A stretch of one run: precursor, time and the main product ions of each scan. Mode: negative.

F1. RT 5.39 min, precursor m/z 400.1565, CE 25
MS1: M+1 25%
strong (>30%): 355.158 115.919 99.925 227.181 144.923
medium (5-30%): 301.205 110.938 301.240 100.932 316.808 262.997 279.033 102.909 350.207

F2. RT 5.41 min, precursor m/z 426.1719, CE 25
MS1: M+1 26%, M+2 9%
strong (>30%): 381.174 99.925 115.919 301.212 144.922

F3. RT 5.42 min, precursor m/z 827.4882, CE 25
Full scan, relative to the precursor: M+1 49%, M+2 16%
strong (>30%): 289.218 327.234 827.489 301.219
medium (5-30%): 283.243 245.228 86.999 108.881

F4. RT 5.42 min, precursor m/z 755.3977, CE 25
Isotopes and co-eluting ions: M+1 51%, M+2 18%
strong (>30%): 115.920 158.975
medium (5-30%): 301.223 144.898 110.938 716.565 616.186

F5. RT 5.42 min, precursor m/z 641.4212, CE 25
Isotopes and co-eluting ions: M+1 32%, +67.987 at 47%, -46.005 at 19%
strong (>30%): 277.123 110.936
medium (5-30%): 87.656 121.438 78.670 288.670

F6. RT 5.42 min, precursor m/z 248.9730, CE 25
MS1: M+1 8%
strong (>30%): 248.973
weak (<5%): 112.985 154.973

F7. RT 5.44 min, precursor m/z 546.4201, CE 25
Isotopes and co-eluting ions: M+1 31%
strong (>30%): 546.420
weak (<5%): 228.072 301.227 144.902 141.113 509.201 195.220 140.935 97.867

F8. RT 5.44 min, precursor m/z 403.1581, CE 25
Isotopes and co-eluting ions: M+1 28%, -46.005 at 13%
strong (>30%): 403.159 99.925 115.920 116.928
medium (5-30%): 301.206 175.211 179.778 109.123

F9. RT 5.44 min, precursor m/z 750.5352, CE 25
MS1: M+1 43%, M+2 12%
strong (>30%): 750.535
weak (<5%): 145.837 289.214 147.162 498.818 93.129 188.077

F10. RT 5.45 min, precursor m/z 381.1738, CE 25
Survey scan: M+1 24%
strong (>30%): 381.174
medium (5-30%): 116.928 99.925 115.920
weak (<5%): 369.174 100.932 100.925 301.210 351.163 270.779 229.013

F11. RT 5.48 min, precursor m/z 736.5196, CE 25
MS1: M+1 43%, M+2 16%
strong (>30%): 736.520
medium (5-30%): 301.215
weak (<5%): 448.754 230.917 76.898

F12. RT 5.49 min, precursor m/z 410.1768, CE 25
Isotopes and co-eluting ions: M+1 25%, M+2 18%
strong (>30%): 384.197 116.927 115.919
medium (5-30%): 290.359 183.901 383.652 307.742

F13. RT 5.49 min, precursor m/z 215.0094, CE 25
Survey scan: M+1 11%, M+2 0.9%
strong (>30%): 215.009
weak (<5%): 215.128 215.058 214.961 215.048

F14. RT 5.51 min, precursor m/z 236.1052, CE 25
strong (>30%): 236.105
medium (5-30%): 168.027 103.919 226.767 151.026 192.116
weak (<5%): 194.846

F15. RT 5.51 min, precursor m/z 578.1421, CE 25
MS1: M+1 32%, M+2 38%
strong (>30%): 533.142 578.140
medium (5-30%): 301.226 80.900 505.668 240.963 115.039

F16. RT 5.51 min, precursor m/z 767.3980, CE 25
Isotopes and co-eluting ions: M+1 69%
strong (>30%): 115.919 158.974
medium (5-30%): 301.224 304.236 265.186 227.997 184.785 121.082

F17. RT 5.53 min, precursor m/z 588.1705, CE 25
strong (>30%): 543.171 499.183 588.171 336.222 350.237 303.233 530.164
medium (5-30%): 528.313 364.253 301.228 543.082
weak (<5%): 398.833 502.735 355.232 113.913 160.197 527.360 236.207 243.986

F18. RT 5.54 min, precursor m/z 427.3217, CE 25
strong (>30%): 427.320
medium (5-30%): 115.920 99.924 116.927
weak (<5%): 382.175

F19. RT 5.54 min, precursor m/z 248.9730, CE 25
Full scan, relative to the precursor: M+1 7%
strong (>30%): 248.973
weak (<5%): 112.985 154.972

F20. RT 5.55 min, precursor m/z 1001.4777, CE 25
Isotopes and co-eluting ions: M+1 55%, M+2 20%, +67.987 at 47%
strong (>30%): 327.233 865.503 283.243
medium (5-30%): 152.995 301.223 865.318 229.195
weak (<5%): 168.051 537.269 197.227 158.938 373.437 178.788

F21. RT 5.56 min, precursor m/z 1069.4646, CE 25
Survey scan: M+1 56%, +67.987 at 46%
strong (>30%): 865.503 327.233
medium (5-30%): 283.243 227.057 301.221 229.197 854.894 709.408 215.920 694.602 184.022 82.955

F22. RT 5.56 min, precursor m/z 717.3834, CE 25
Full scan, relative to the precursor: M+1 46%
strong (>30%): 115.920 158.975
medium (5-30%): 100.933 562.195 670.001 301.226

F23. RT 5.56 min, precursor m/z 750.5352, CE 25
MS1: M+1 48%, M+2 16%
strong (>30%): 750.535
weak (<5%): 83.392 187.629 228.321 301.229

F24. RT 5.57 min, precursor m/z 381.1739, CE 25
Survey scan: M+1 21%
strong (>30%): 381.174
medium (5-30%): 116.928 99.925
weak (<5%): 115.920 337.185 301.212 351.161 369.175 110.936 120.080 173.999 215.252

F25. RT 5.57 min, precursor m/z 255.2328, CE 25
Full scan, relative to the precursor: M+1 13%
strong (>30%): 255.232
weak (<5%): 186.928

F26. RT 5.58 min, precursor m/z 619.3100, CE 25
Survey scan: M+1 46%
strong (>30%): 115.920 158.975 277.123 178.079 168.048 301.217 113.899 92.953 104.903 173.885
medium (5-30%): 211.224

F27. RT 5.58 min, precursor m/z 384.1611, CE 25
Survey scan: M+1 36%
strong (>30%): 99.925 358.180
medium (5-30%): 116.927 115.920 301.226 114.985 91.044

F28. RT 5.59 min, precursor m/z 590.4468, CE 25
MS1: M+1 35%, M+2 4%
strong (>30%): 590.446
medium (5-30%): 365.342
weak (<5%): 336.224 545.174 350.236 501.179 392.245 499.311 301.220 306.967 83.892

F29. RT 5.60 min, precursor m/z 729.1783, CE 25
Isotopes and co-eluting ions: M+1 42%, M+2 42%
strong (>30%): 165.040 301.218 158.975 115.919
medium (5-30%): 91.021 82.981 214.271 351.059 202.824 242.248

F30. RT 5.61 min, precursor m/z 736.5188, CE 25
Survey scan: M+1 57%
strong (>30%): 736.520
medium (5-30%): 205.159 456.172 530.152
weak (<5%): 722.089 85.891 168.044

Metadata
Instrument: Thermo Q Exactive Plus Orbitrap
Study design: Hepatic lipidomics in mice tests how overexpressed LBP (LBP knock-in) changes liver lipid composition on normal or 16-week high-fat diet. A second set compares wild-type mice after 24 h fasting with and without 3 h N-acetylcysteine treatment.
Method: negative mode, reversed phase C18
Run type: pooled QC
This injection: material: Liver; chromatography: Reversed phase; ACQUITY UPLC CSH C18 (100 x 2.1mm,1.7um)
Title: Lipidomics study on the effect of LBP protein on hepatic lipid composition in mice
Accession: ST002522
